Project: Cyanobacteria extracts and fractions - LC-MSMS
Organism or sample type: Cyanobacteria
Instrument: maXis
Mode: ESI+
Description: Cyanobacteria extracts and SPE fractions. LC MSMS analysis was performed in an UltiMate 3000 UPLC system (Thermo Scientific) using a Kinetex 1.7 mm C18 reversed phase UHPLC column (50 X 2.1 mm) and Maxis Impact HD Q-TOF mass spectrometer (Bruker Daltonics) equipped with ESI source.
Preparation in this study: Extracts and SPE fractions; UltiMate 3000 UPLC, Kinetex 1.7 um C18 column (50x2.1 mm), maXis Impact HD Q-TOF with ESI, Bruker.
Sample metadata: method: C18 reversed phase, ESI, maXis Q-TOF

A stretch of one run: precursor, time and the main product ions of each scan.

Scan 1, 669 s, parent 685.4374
# peak_mz;Height
343.213;5
683.320;4
685.438;100

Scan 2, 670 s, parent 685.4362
# peak_mz;Height
429.081;9
643.587;6
685.437;100

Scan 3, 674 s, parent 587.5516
# peak_mz;Height
521.246;4
558.019;4
587.547;100

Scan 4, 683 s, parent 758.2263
# peak_mz;Height
147.045;8
149.023;29
167.033;32
221.070;16
225.028;35
239.081;20
281.039;34
284.998;12
295.092;12
299.052;100
300.053;32
301.050;15
326.956;9
341.010;19
344.968;17
355.064;51
356.061;14
357.057;15
359.021;60
360.021;21
361.017;13
415.030;34
416.028;11
417.030;13
429.082;25
431.083;11
503.105;24
504.101;8

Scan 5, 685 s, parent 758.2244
# peak_mz;Height
149.023;28
167.035;32
207.013;11
221.070;17
225.028;30
239.082;30
281.040;58
282.041;11
295.093;9
299.052;100
300.052;28
301.049;12
341.009;21
344.970;9
355.064;54
356.059;10
357.062;14
359.021;59
360.022;24
361.021;15
415.030;42
416.033;25
429.083;39
430.087;15
431.082;8
503.107;30
504.103;21
505.104;10

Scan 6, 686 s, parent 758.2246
# peak_mz;Height
147.044;18
149.022;26
167.036;26
207.016;10
221.068;18
225.027;21
239.078;36
281.039;43
282.037;11
284.998;13
299.052;100
300.051;22
301.046;15
341.008;20
344.970;10
355.059;34
356.062;9
357.066;9
359.022;46
360.022;20
361.017;16
415.031;35
416.030;16
429.087;23
430.082;11
503.106;20
504.103;12
505.101;10

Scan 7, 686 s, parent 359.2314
# peak_mz;Height
90.951;5
357.193;14
359.232;100

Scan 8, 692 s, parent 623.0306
# peak_mz;Height
167.982;4
243.927;5
245.921;4
269.924;4
274.919;5
289.930;8
290.913;10
331.946;9
349.947;4
351.953;6
352.937;7
371.955;5
393.963;17
395.959;4
411.977;5
413.975;8
415.967;15
455.983;16
475.990;15
477.985;32
478.987;4
493.993;4
540.005;100
541.006;9
558.016;26
602.019;6
621.424;5
623.031;98

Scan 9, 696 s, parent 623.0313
# peak_mz;Height
87.966;3
125.965;5
248.904;4
254.914;3
267.928;4
289.931;7
300.313;5
331.945;5
349.953;4
351.953;6
352.937;4
354.930;3
355.058;3
393.959;5
413.965;9
415.962;11
416.952;3
455.981;12
457.983;3
475.990;13
477.984;23
478.974;6
495.994;3
540.003;75
541.005;15
558.019;22
621.407;5
623.031;100

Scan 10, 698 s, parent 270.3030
# peak_mz;Height
83.057;3
97.074;3
128.120;4
132.969;3
186.203;35
187.208;8
204.040;3
226.237;29
227.238;4
230.127;3
270.302;100

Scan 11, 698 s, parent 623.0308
# peak_mz;Height
167.982;4
206.955;4
246.970;4
290.922;4
309.941;7
311.935;5
331.951;12
353.948;4
393.963;11
413.973;8
415.967;10
416.948;6
418.980;4
455.985;14
457.982;9
475.991;20
477.982;28
478.984;6
540.005;76
541.011;10
558.014;24
559.012;4
602.021;4
620.624;4
623.030;100

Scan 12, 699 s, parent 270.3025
# peak_mz;Height
85.072;3
114.103;3
158.168;7
184.187;7
186.203;33
187.207;5
226.236;17
227.237;4
230.117;3
268.248;5
270.302;100

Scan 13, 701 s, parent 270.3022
# peak_mz;Height
83.055;4
85.071;4
100.048;4
156.157;5
186.203;44
187.207;10
226.235;17
227.243;8
254.240;5
270.303;100

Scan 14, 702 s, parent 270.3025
# peak_mz;Height
97.075;4
102.099;5
132.963;3
186.203;26
204.040;3
226.239;20
227.240;4
270.302;100

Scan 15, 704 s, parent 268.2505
# peak_mz;Height
186.203;79
187.205;14
206.172;11
214.161;11
226.238;100

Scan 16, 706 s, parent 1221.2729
# peak_mz;Height
285.025;9
286.028;6
433.073;6
467.095;31
468.097;12
469.096;10
541.118;100
542.120;47
543.116;41
544.111;12
581.113;7
615.142;30
616.134;22
617.134;14
618.142;8
655.130;24
656.140;16
657.129;21
658.138;8
689.160;12
729.154;21
1151.283;68
1152.290;72
1153.291;72
1154.288;52
1155.283;29
1156.287;15
1173.267;7

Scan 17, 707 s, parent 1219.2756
# peak_mz;Height
359.053;6
467.096;33
468.100;19
469.091;5
541.117;100
542.117;51
543.119;27
544.113;6
581.108;10
582.116;5
615.136;36
616.134;9
617.136;7
618.131;7
655.130;39
656.133;9
657.127;9
658.144;4
689.169;9
690.177;6
729.145;8
1151.286;55
1152.290;61
1153.282;75
1154.291;52
1155.301;18
1156.271;7
1175.268;6

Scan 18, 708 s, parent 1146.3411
# peak_mz;Height
149.023;8
223.044;10
281.040;8
284.998;9
297.073;7
299.050;25
300.052;6
301.048;13
341.011;10
342.012;8
343.008;7
355.060;100
356.060;23
357.060;20
358.059;11
359.021;32
360.022;13
361.018;6
371.093;35
372.093;12
373.086;10
415.028;10
429.081;39
430.083;15
431.079;18
445.114;35
446.113;8
503.104;7

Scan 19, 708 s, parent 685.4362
# peak_mz;Height
341.194;5
683.439;5
685.436;100

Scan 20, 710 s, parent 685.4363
# peak_mz;Height
685.439;100
685.661;7

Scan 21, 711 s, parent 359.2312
# peak_mz;Height
90.948;6
156.964;4
226.934;5
301.164;4
301.206;3
315.184;4
357.191;10
359.231;100

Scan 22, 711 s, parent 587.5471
# peak_mz;Height
475.992;3
558.021;3
587.548;100

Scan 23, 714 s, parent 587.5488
# peak_mz;Height
226.934;4
558.018;4
587.545;100

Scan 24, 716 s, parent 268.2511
# peak_mz;Height
97.073;25
184.187;32
186.203;72
226.238;100
249.250;17
268.253;27

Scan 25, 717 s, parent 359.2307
# peak_mz;Height
90.949;13
158.943;4
201.081;4
226.935;4
357.196;20
359.231;100

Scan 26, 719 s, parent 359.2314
# peak_mz;Height
90.948;14
158.943;5
357.193;10
357.232;4
359.232;100

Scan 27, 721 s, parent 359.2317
# peak_mz;Height
90.948;7
158.942;5
226.942;5
312.320;3
357.156;5
357.196;14
359.231;100

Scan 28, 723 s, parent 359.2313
# peak_mz;Height
90.949;23
158.943;10
357.195;6
359.232;100

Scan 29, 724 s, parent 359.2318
# peak_mz;Height
90.948;13
158.942;12
357.189;7
357.254;4
359.229;100

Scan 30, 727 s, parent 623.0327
# peak_mz;Height
226.935;5
245.922;4
331.941;4
393.963;20
395.958;5
413.971;9
415.970;10
455.981;12
457.980;9
475.989;19
477.986;33
540.004;87
541.002;7
558.010;23
623.031;100

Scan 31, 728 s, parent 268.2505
# peak_mz;Height
83.055;11
111.092;10
186.202;83
226.236;100
227.242;32
268.252;19

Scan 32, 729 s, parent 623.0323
# peak_mz;Height
331.944;7
351.950;5
373.954;4
393.962;14
413.969;7
415.969;9
455.982;14
457.978;5
475.989;17
477.985;32
478.983;4
540.002;74
541.003;8
558.014;24
623.031;100

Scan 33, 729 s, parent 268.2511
# peak_mz;Height
142.136;6
184.190;10
186.202;71
192.057;7
224.217;6
226.237;100
227.241;24
268.251;15

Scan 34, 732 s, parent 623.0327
# peak_mz;Height
226.936;4
289.932;4
331.946;9
351.950;7
393.962;19
413.971;10
415.966;9
455.984;12
457.977;5
475.989;14
477.984;31
540.005;72
541.005;10
558.017;24
623.031;100

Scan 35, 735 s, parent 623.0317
# peak_mz;Height
289.932;4
331.946;9
351.953;6
373.958;4
393.964;14
413.971;10
415.966;10
455.983;16
457.978;4
475.991;18
477.986;29
540.004;80
541.006;8
558.016;25
623.032;100

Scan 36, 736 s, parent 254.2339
# peak_mz;Height
74.907;4
79.023;3
83.057;10
86.068;4
109.077;3
115.939;7
123.092;3
134.044;3
137.112;3
140.125;3
156.152;6
210.204;6
212.221;100
213.102;4
213.221;7
215.091;3
254.234;21

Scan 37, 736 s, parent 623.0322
# peak_mz;Height
125.967;4
289.932;7
290.915;4
291.928;4
329.950;4
331.944;12
351.952;8
353.948;4
373.958;4
393.964;22
395.960;5
413.971;12
415.967;15
455.983;16
457.978;5
475.990;21
477.986;36
540.004;89
541.007;9
558.015;28
559.017;4
623.031;100

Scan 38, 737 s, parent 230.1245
# peak_mz;Height
66.002;2
100.929;9
101.936;2
107.033;19
108.038;4
115.940;2
116.927;9
118.942;35
119.947;6
120.940;13
121.947;2
124.062;53
125.063;4
128.939;10
134.938;4
135.946;2
140.034;2
141.959;3
145.931;4
148.065;26
149.060;28
150.059;2
150.935;7
152.933;3
163.942;2
172.068;3
189.095;6
230.124;100

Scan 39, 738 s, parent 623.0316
# peak_mz;Height
269.923;4
287.935;4
289.933;4
331.944;9
351.951;8
353.946;5
393.963;17
413.971;11
415.968;11
455.984;16
457.979;6
475.989;17
477.986;30
478.982;3
540.004;73
541.008;9
558.015;25
559.019;3
623.031;100

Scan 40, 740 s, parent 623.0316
# peak_mz;Height
125.968;3
289.932;5
331.945;9
333.941;4
351.951;6
393.964;19
395.960;4
413.971;11
415.967;12
455.983;16
457.979;5
475.990;17
477.986;33
540.004;76
541.005;8
558.016;25
623.032;100

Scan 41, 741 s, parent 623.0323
# peak_mz;Height
125.966;4
289.931;5
331.944;10
351.953;7
393.964;17
395.961;4
413.970;13
415.966;11
455.984;16
457.977;5
475.990;19
477.986;31
478.983;4
540.004;88
541.008;11
558.015;28
559.018;4
623.031;100
